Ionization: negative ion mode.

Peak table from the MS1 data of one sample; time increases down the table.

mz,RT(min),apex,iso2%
134.863,2.87,6.1e0,-
145.897,2.89,1.1e1,-
137.005,2.91,1.2e1,-
183.010,2.94,6.1e0,-
184.890,2.96,7.1e0,-
148.895,2.99,9.8e0,-
101.970,2.99,5.1e0,-
304.786,3.08,1.9e1,-
137.007,3.08,1.1e1,-
270.862,3.08,9.9e0,-
477.022,3.10,2.5e1,-
144.894,3.13,2.0e1,-
180.849,3.13,1.2e1,-
816.212,3.16,2.2e1,-
304.779,3.18,1.8e1,-
148.900,3.20,1.5e1,-
250.942,3.25,2.4e1,-
143.897,3.25,1.6e1,-
102.944,3.25,1.6e1,-
190.884,3.25,1.1e1,-
140.902,3.27,1.4e1,-
116.928,3.28,1.4e1,-
246.936,3.40,2.3e1,-
144.897,3.45,1.8e1,-
146.900,3.47,2.2e1,-
137.010,3.47,1.4e1,-
143.899,3.47,1.2e1,-
142.895,3.47,1.1e1,-
248.941,3.49,2.6e1,-
134.869,3.52,1.0e1,-
909.091,3.54,2.9e1,-
305.788,3.54,1.2e1,-
250.941,3.59,2.2e1,-
146.895,3.61,2.0e1,-
143.895,3.62,1.2e1,-
217.828,3.62,6.1e0,-
248.937,3.64,2.5e1,-
244.857,3.66,1.2e1,-
974.154,3.71,2.0e1,-
178.842,3.74,2.1e1,-
631.969,3.83,1.8e1,-
137.007,3.84,1.3e1,-
250.943,3.88,2.0e1,-
146.897,3.88,2.0e1,-
143.902,3.88,1.4e1,-
248.938,3.89,2.4e1,-
195.065,3.93,2.0e1,-
178.846,3.96,1.6e1,-
158.896,4.00,2.1e1,-
733.270,4.05,2.2e1,-
143.898,4.05,1.2e1,-
306.788,4.10,1.1e1,-
302.787,4.12,1.5e1,-
813.116,4.12,1.2e1,-
308.782,4.12,9.1e0,-
765.106,4.12,8.1e0,-
248.941,4.13,2.4e1,-
246.934,4.13,1.8e1,-
137.008,4.13,1.7e1,-
737.196,4.13,1.5e1,-
145.900,4.13,1.1e1,-
679.052,4.17,1.8e1,-
190.886,4.17,1.0e1,-
140.900,4.18,2.1e1,-
178.845,4.25,2.8e1,-
1327.226,4.25,2.7e1,-
178.841,4.29,2.4e1,-
661.151,4.29,2.1e1,-
755.205,4.32,2.9e1,-
158.893,4.34,2.3e1,-
701.052,4.35,1.7e1,-
137.008,4.35,1.2e1,-
250.945,4.40,1.9e1,-
142.905,4.44,7.1e0,-
778.258,4.47,1.1e1,-
146.899,4.49,2.7e1,-
248.939,4.49,2.3e1,-
143.901,4.49,1.7e1,-
246.938,4.49,1.7e1,-
144.899,4.51,1.6e1,-
145.899,4.51,1.0e1,-
1250.234,4.61,2.6e1,-
436.040,4.61,2.2e1,-
178.842,4.63,2.7e1,-
876.959,4.66,2.2e1,-
673.070,4.71,1.2e1,-
250.943,4.73,2.6e1,-
720.042,4.73,2.5e1,-
246.858,4.74,9.1e0,-
1085.337,4.81,2.0e1,-
306.784,4.81,1.6e1,-
143.900,4.83,1.5e1,-
194.056,4.85,2.7e1,-
617.051,4.86,2.7e1,-
792.019,4.86,2.2e1,-
465.941,4.88,2.8e1,-
190.890,4.88,1.6e1,-
176.844,4.88,1.4e1,-
115.920,4.88,1.3e1,-
134.866,4.88,8.1e0,-
801.263,4.90,1.5e1,-
867.239,4.93,2.3e1,-
148.902,4.97,1.4e1,-
137.010,4.97,1.2e1,-
731.225,5.00,1.7e1,-
579.165,5.00,1.0e1,-
1112.332,5.02,1.8e1,-
558.056,5.07,2.0e1,-
145.900,5.07,1.0e1,-
101.968,5.07,5.1e0,-
1055.360,5.10,1.4e1,-
240.863,5.10,1.0e1,-
132.870,5.10,7.1e0,-
306.797,5.14,1.7e1,-
301.794,5.14,6.6e0,-
585.203,5.15,2.7e1,-
142.893,5.15,1.7e1,-
102.935,5.15,7.1e0,-
248.938,5.19,2.0e1,-
306.778,5.20,1.9e1,-
178.842,5.20,1.5e1,-
300.790,5.20,1.2e1,-
145.897,5.22,1.3e1,-
248.943,5.25,1.9e1,-
146.902,5.27,2.1e1,-
306.078,5.29,1.0e1,-
750.272,5.31,1.3e1,-
909.322,5.34,2.5e1,-
246.941,5.34,1.5e1,-
185.036,5.36,2.3e1,-
190.889,5.36,1.3e1,-
247.936,5.36,9.4e0,-
363.710,5.36,8.1e0,-
103.925,5.36,5.1e0,-
895.347,5.37,1.8e1,-
801.259,5.37,1.3e1,-
176.851,5.37,9.1e0,-
144.892,5.39,2.5e1,-
302.788,5.39,1.9e1,-
137.007,5.39,1.3e1,-
593.153,5.41,2.4e1,-
713.247,5.41,2.1e1,-
246.936,5.41,1.7e1,-
401.804,5.42,8.1e0,-
727.217,5.44,1.5e1,-
146.941,5.44,7.1e0,-
187.890,5.46,6.5e0,-
874.239,5.48,1.4e1,-
1112.341,5.49,2.3e1,-
260.819,5.49,8.1e0,-
101.967,5.49,6.1e0,-
729.243,5.49,6.1e0,-
1069.326,5.51,2.0e1,-
861.167,5.51,1.7e1,-
188.889,5.54,7.1e0,-
436.032,5.56,2.1e1,-
240.860,5.56,1.5e1,-
115.924,5.56,1.4e1,-
200.890,5.56,1.4e1,-
250.944,5.58,1.4e1,-
611.158,5.58,9.1e0,-
103.918,5.60,5.1e0,-
178.848,5.61,1.6e1,-
174.862,5.61,1.1e1,-
146.938,5.61,1.0e1,-
248.941,5.63,1.9e1,-
145.900,5.63,1.1e1,-
302.792,5.65,1.3e1,-
751.297,5.66,1.4e1,-
100.932,5.66,1.0e1,-
166.895,5.66,8.1e0,-
101.969,5.66,7.1e0,-
192.886,5.66,6.1e0,-
436.042,5.71,1.6e1,-
137.007,5.71,1.3e1,-
186.883,5.71,7.1e0,-
143.903,5.73,1.7e1,-
611.137,5.73,1.1e1,-
186.933,5.73,4.1e0,-
304.792,5.75,1.5e1,-
270.867,5.75,1.3e1,-
677.243,5.75,9.2e0,-
148.898,5.78,1.5e1,-
250.941,5.80,1.7e1,-
944.344,5.80,4.1e0,-
142.896,5.82,1.3e1,-
246.931,5.85,1.5e1,-
217.826,5.85,6.4e0,-
373.119,5.87,1.2e1,-
301.780,5.88,7.1e0,-
176.855,5.90,1.7e1,-
250.944,5.90,1.6e1,-
593.163,5.92,1.5e1,-
240.870,5.92,1.5e1,-
187.885,5.92,8.1e0,-
704.278,5.95,2.7e1,-
143.897,5.95,1.8e1,-
246.935,5.95,1.6e1,-
733.294,5.95,1.2e1,-
218.828,5.95,7.1e0,-
137.005,5.99,1.3e1,-
895.316,5.99,6.6e0,-
243.860,6.00,1.1e1,-
927.329,6.00,9.1e0,-
177.867,6.02,4.7e0,-
148.902,6.04,1.3e1,-
259.819,6.04,7.1e0,-
102.951,6.05,1.2e1,-
166.892,6.05,7.1e0,-
855.241,6.09,1.9e1,-
200.892,6.09,1.3e1,-
304.790,6.11,1.9e1,-
103.922,6.11,9.1e0,-
240.862,6.12,9.7e0,-
171.105,6.12,9.1e0,-
184.893,6.12,6.3e0,-
163.890,6.12,6.3e0,-
101.965,6.14,5.1e0,-
924.347,6.16,5.6e0,-
250.943,6.17,1.5e1,-
142.891,6.17,1.4e1,-
591.160,6.19,1.9e1,-
787.262,6.19,5.2e0,-
378.745,6.19,3.0e0,-
593.138,6.22,1.3e1,-
755.239,6.22,1.1e1,-
117.927,6.22,1.0e1,-
186.882,6.22,6.1e0,-
132.871,6.22,3.0e0,-
431.088,6.24,1.7e1,-
148.901,6.24,1.7e1,-
142.895,6.24,1.3e1,-
180.845,6.24,8.5e0,-
628.674,6.24,3.0e0,-
188.889,6.26,1.3e1,-
561.317,6.29,9.1e0,-
216.824,6.29,4.1e0,-
220.826,6.31,9.1e0,-
841.244,6.31,7.1e0,-
974.340,6.31,4.1e0,-
101.934,6.31,3.0e0,-
187.887,6.36,6.1e0,-
314.759,6.36,3.1e0,-
593.158,6.39,1.5e1,-
186.885,6.39,7.1e0,-
190.923,6.39,6.1e0,-
103.921,6.39,4.1e0,-
502.676,6.39,4.0e0,-
579.180,6.41,4.1e0,-
577.154,6.43,2.2e1,-
502.205,6.43,1.0e1,-
174.866,6.45,1.5e1,-
183.015,6.45,7.1e0,-
436.055,6.45,6.1e0,-
643.134,6.46,1.0e1,-
216.823,6.48,6.1e0,-
123.905,6.48,4.1e0,-
137.007,6.50,1.3e1,-
298.794,6.50,9.1e0,-
300.793,6.50,6.1e0,-
178.842,6.51,1.4e1,-
146.934,6.51,9.1e0,-
184.890,6.51,5.6e0,-
244.862,6.51,5.1e0,-
827.280,6.53,2.8e1,-
246.937,6.53,2.2e1,-
145.900,6.53,1.8e1,-
739.205,6.53,1.5e1,-
176.845,6.53,1.2e1,-
177.863,6.53,7.8e0,-
923.509,6.53,5.1e0,-
316.872,6.55,1.1e1,-
578.146,6.55,7.1e0,-
320.742,6.55,6.1e0,-
248.938,6.56,1.5e1,-
190.885,6.56,1.2e1,-
117.928,6.58,1.2e1,-
103.922,6.58,7.1e0,-
112.986,6.58,6.1e0,-
414.759,6.58,4.1e0,-
356.732,6.58,3.0e0,-
310.784,6.60,1.0e1,-
245.814,6.60,8.1e0,-
214.834,6.60,7.1e0,-
246.863,6.60,6.1e0,-
247.938,6.62,1.0e1,-
102.937,6.63,9.4e0,-
187.885,6.63,9.2e0,-
134.890,6.63,6.6e0,-
219.829,6.63,4.1e0,-
877.257,6.65,2.4e1,-
101.967,6.65,9.8e0,-
240.858,6.67,9.1e0,-
381.781,6.67,3.0e0,-
158.890,6.68,2.3e1,-
827.300,6.68,2.0e1,-
102.944,6.68,1.2e1,-
179.859,6.68,5.1e0,-
144.893,6.70,2.3e1,-
218.829,6.70,1.3e1,-
167.972,6.70,3.0e0,-
148.901,6.73,1.2e1,-
134.870,6.73,4.1e0,-
302.784,6.75,1.1e1,-
192.888,6.75,4.1e0,-
182.938,6.75,4.1e0,-
270.864,6.77,1.1e1,-
306.786,6.79,1.5e1,-
244.863,6.79,9.9e0,-
200.898,6.80,1.4e1,-
187.887,6.82,1.0e1,-
445.139,6.82,8.1e0,-
611.135,6.84,5.1e0,-
299.788,6.84,4.1e0,-
112.988,6.84,4.1e0,-
144.895,6.85,2.8e1,-
143.898,6.85,1.9e1,-
306.077,6.85,1.0e1,-
118.921,6.85,4.6e0,-
140.900,6.87,1.6e1,-
593.143,6.87,1.5e1,-
146.935,6.87,1.2e1,-
202.897,6.87,1.1e1,-
496.727,6.87,1.0e1,-
190.888,6.89,1.2e1,-
102.944,6.92,1.4e1,-
104.931,6.92,6.1e0,-
114.937,6.96,5.1e0,-
158.892,6.99,2.7e1,-
178.841,6.99,1.6e1,-
463.106,7.01,2.8e1,-
242.862,7.01,1.1e1,-
595.176,7.01,8.1e0,-
460.107,7.02,2.8e1,-
145.899,7.02,1.5e1,-
854.423,7.02,7.9e0,-
246.858,7.02,7.0e0,-
101.970,7.04,5.1e0,-
542.734,7.06,8.1e0,-
137.008,7.09,1.7e1,-
246.940,7.09,1.1e1,-
307.791,7.09,1.1e1,-
136.891,7.09,6.1e0,-
179.860,7.09,5.1e0,-
192.887,7.09,5.1e0,-
433.249,7.09,4.1e0,-
306.788,7.11,1.1e1,-
174.858,7.11,8.9e0,-
308.781,7.13,1.2e1,-
102.946,7.14,1.1e1,-
180.843,7.16,8.6e0,-
302.780,7.16,8.1e0,-
220.824,7.16,7.1e0,-
123.966,7.16,5.1e0,-
114.934,7.16,4.1e0,-
161.896,7.18,2.1e1,-
202.898,7.18,1.0e1,-
177.865,7.18,6.7e0,-
163.889,7.18,4.1e0,-
148.899,7.19,1.5e1,-
246.935,7.19,1.5e1,-
304.785,7.19,1.2e1,-
216.828,7.19,6.1e0,-
174.867,7.21,1.3e1,-
853.461,7.21,1.1e1,-
222.820,7.21,8.1e0,-
176.857,7.23,1.4e1,-
144.899,7.24,2.0e1,-
112.987,7.24,7.1e0,-
652.358,7.28,6.1e0,-
142.892,7.30,1.4e1,-
148.895,7.30,8.7e0,-
184.891,7.30,7.1e0,-
316.870,7.31,5.1e0,-
187.136,7.31,4.1e0,-
100.935,7.33,1.5e1,-
137.009,7.35,1.5e1,-
178.842,7.35,1.3e1,-
200.889,7.36,1.6e1,-
117.930,7.36,1.1e1,-
393.108,7.38,1.4e1,-
129.937,7.38,5.1e0,-
436.039,7.40,8.1e0,-
180.857,7.41,9.3e0,-
190.886,7.43,1.1e1,-
300.791,7.43,4.1e0,-
248.938,7.45,1.6e1,-
104.932,7.45,5.1e0,-
146.940,7.47,9.1e0,-
244.858,7.48,9.6e0,-
143.896,7.50,1.7e1,-
134.893,7.50,6.6e0,-
147.893,7.50,5.1e0,-
200.894,7.52,1.9e1,-
218.834,7.52,9.1e0,-
401.810,7.53,7.1e0,-
854.453,7.53,6.1e0,-
262.823,7.60,1.2e1,-
202.892,7.60,9.1e0,-
117.932,7.62,1.4e1,-
